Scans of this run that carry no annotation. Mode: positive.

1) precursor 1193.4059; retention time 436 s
strong (>30%): 1193.402 810.599 788.614
medium (5-30%): 789.638 789.610 751.523 184.072
weak (<5%): 811.605 808.581 787.646

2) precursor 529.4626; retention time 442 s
strong (>30%): 529.461
medium (5-30%): 487.445 417.336 235.174 219.174
weak (<5%): 512.475 512.467 473.401 233.188 217.161 201.118 179.106 177.122 167.076 165.063 165.053 163.111 161.092 149.065 149.053 147.049

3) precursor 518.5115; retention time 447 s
strong (>30%): 518.508 151.097
medium (5-30%): 501.486 333.312 313.282 280.270 280.257 159.068 89.061
weak (<5%): 501.441 500.418 262.249 252.266 133.091

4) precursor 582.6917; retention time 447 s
strong (>30%): 547.471 313.272
medium (5-30%): 565.473 564.554 549.474 519.472 339.287 311.259 309.243 59.063
weak (<5%): 565.511 547.554 326.302 309.220 298.272 285.252 285.234 283.221 270.238 257.246 239.242 235.208 217.198 165.105 165.092 121.098

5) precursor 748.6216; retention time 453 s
strong (>30%): 748.614
medium (5-30%): 607.554 184.072
weak (<5%): 606.548 605.548

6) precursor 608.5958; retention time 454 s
strong (>30%): 573.488 552.329 496.266 339.289
medium (5-30%): 591.494 551.334 495.270 440.206 439.203 384.143 383.142 341.303 313.274 311.257 309.243
weak (<5%): 499.447 337.273 328.080 327.075 285.242 283.266 149.131

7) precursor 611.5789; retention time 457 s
strong (>30%): 576.505 340.293 339.290
medium (5-30%): 594.516 338.278 337.274 314.278 313.274 312.262 311.259
weak (<5%): 575.502

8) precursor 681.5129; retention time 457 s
strong (>30%): 664.456 608.394
medium (5-30%): 607.390 552.332 551.329 496.270 495.266
weak (<5%): 663.453 440.208 439.203

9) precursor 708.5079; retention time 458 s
strong (>30%): 708.506 663.451
medium (5-30%): 607.395 567.542 551.337 495.264
weak (<5%): 663.501 663.402 607.366 567.596 567.567 566.570 565.539 437.321 409.293 383.137

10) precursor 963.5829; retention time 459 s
strong (>30%): 946.729 928.708 685.435 604.601
medium (5-30%): 963.574 928.742 928.678 622.618 586.595
weak (<5%): 946.787 905.672 335.188 301.142

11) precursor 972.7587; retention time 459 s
strong (>30%): 954.723 630.619
medium (5-30%): 792.671 648.628 612.607 264.270
weak (<5%): 600.612

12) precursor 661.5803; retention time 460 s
strong (>30%): 644.531 626.519 340.292 339.289
medium (5-30%): 364.293 363.289 362.278 361.274 338.278 337.273 288.239 287.236 270.229 269.226 203.178
weak (<5%): 552.483 366.309 290.256 289.253 272.246 271.238 266.254 265.255 204.183 135.118 121.103

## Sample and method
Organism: Homo sapiens
Time: 24 hours
Genotype: mock
Method: positive mode QTOF
Material: cells
Medium: delipidated serum DMEM
Dose: 200 uM
Strain: HuH-7_Lok
Treatment: BSA-oleic acid
Data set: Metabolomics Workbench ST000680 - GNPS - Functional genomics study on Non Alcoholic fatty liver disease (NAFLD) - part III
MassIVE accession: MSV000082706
